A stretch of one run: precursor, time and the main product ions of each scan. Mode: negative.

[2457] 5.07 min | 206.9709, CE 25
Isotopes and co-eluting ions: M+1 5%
(118.991, 14),(121.028, 1),(138.999, 1),(162.981, 100),(163.075, 1),(206.971, 42)

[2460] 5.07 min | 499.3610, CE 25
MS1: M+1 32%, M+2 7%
(125.095, 100),(174.954, 14),(187.096, 46),(227.274, 18),(243.122, 40),(255.231, 100),(261.133, 53),(294.887, 59),(362.876, 12),(499.362, 46)

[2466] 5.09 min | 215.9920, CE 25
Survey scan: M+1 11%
(144.007, 2),(157.861, 1),(215.991, 100)

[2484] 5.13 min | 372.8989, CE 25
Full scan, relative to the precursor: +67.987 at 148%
(158.977, 6),(174.954, 100),(276.916, 5),(304.912, 53),(320.199, 5)

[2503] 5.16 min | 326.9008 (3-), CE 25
(102.947, 15),(112.984, 6),(136.908, 4),(146.937, 100),(174.954, 10),(190.926, 81),(282.851, 9),(298.845, 5),(301.535, 10),(479.550, 3)

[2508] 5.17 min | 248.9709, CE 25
(112.984, 92),(136.908, 3),(152.917, 1),(154.972, 1),(180.911, 63),(198.921, 4),(220.904, 2),(248.971, 100)

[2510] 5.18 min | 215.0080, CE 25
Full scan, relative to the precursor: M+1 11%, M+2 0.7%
(214.959, 1),(214.969, 1),(215.008, 100),(215.127, 1)

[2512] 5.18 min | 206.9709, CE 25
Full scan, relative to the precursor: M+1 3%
(118.991, 15),(121.028, 2),(138.999, 1),(162.981, 100),(163.112, 1),(206.971, 41)

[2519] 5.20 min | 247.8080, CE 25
(110.931, 2),(135.858, 2),(180.031, 3),(247.808, 100)

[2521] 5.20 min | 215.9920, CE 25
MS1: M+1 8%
(144.007, 2),(215.992, 100)

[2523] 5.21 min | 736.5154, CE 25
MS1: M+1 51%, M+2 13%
(184.125, 2),(184.140, 1),(220.076, 1),(703.462, 1),(736.515, 100)

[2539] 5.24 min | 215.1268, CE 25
(214.959, 1),(214.969, 1),(215.008, 100),(215.047, 1),(215.057, 1),(215.126, 1)

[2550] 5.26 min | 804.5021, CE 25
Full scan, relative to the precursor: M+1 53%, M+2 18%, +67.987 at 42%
(112.983, 3),(351.983, 2),(381.684, 2),(687.070, 2),(736.515, 100),(744.546, 2)

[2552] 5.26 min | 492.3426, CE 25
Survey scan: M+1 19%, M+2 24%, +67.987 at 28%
(110.934, 3),(140.010, 7),(196.036, 16),(221.911, 3),(295.299, 4),(492.343, 100)

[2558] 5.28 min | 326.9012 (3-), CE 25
(102.947, 18),(112.984, 4),(146.900, 4),(146.937, 100),(174.954, 9),(190.926, 92),(258.915, 4),(282.851, 9),(298.845, 4),(961.772, 4)

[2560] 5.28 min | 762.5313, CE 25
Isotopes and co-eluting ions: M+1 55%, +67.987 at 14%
(107.921, 1),(112.984, 3),(126.903, 2),(277.859, 2),(544.471, 2),(762.530, 100)

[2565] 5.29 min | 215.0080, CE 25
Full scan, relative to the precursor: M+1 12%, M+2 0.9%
(214.958, 1),(215.008, 100),(215.047, 1),(215.056, 1),(215.126, 1)

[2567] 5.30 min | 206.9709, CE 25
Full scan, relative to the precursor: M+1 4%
(118.991, 14),(121.028, 2),(138.999, 1),(160.945, 1),(161.044, 1),(162.981, 100),(164.894, 1),(206.971, 43)

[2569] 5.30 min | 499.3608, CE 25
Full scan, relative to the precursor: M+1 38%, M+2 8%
(125.095, 82),(158.976, 13),(187.096, 51),(226.965, 10),(243.122, 39),(255.231, 100),(261.132, 52),(294.885, 48),(304.913, 10),(499.363, 40)

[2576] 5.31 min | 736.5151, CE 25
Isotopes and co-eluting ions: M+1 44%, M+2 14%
(184.122, 1),(184.143, 1),(736.515, 100)

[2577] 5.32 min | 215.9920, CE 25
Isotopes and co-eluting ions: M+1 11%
(144.007, 2),(215.992, 100)

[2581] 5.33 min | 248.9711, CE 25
(112.984, 100),(136.908, 4),(152.916, 4),(168.888, 1),(180.910, 64),(180.970, 2),(198.921, 3),(220.904, 2),(227.230, 3),(248.971, 93)

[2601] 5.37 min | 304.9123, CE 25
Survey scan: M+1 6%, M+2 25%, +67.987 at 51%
(130.982, 3),(146.959, 19),(158.976, 5),(174.929, 1),(174.954, 100),(234.969, 1),(248.921, 1),(304.912, 4)

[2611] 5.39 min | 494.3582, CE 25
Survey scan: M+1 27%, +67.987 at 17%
(78.957, 1),(126.903, 1),(140.010, 4),(168.166, 1),(397.755, 1),(433.308, 4),(448.237, 2),(466.244, 2),(494.358, 100)

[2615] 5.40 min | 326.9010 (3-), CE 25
(102.947, 14),(110.924, 4),(112.984, 5),(146.937, 100),(174.955, 8),(190.926, 88),(280.856, 5),(282.850, 7),(298.845, 5),(701.455, 4)

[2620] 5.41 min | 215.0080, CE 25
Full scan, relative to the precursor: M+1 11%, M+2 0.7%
(214.960, 1),(214.969, 1),(215.008, 100),(215.047, 1),(215.057, 1),(215.126, 1)

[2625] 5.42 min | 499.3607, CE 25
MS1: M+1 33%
(125.095, 90),(158.976, 23),(174.954, 15),(187.095, 37),(243.123, 38),(250.893, 11),(255.231, 100),(261.132, 48),(294.886, 44),(499.363, 46)

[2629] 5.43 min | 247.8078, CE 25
(123.972, 5),(128.130, 5),(168.157, 5),(180.031, 6),(212.770, 5),(247.808, 100)

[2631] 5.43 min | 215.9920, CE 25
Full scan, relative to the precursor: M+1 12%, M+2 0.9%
(144.007, 2),(215.991, 100)

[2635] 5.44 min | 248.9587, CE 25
(82.980, 1),(110.930, 1),(112.984, 100),(136.908, 3),(152.916, 2),(180.911, 60),(180.970, 2),(198.922, 3),(220.901, 1)

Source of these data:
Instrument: Thermo Q Exactive Plus Orbitrap
This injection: run type: pooled QC; method: negative mode, reversed phase C18; material: Liver; chromatography: Reversed phase; ACQUITY UPLC CSH C18 (100 x 2.1mm,1.7um)
Dataset: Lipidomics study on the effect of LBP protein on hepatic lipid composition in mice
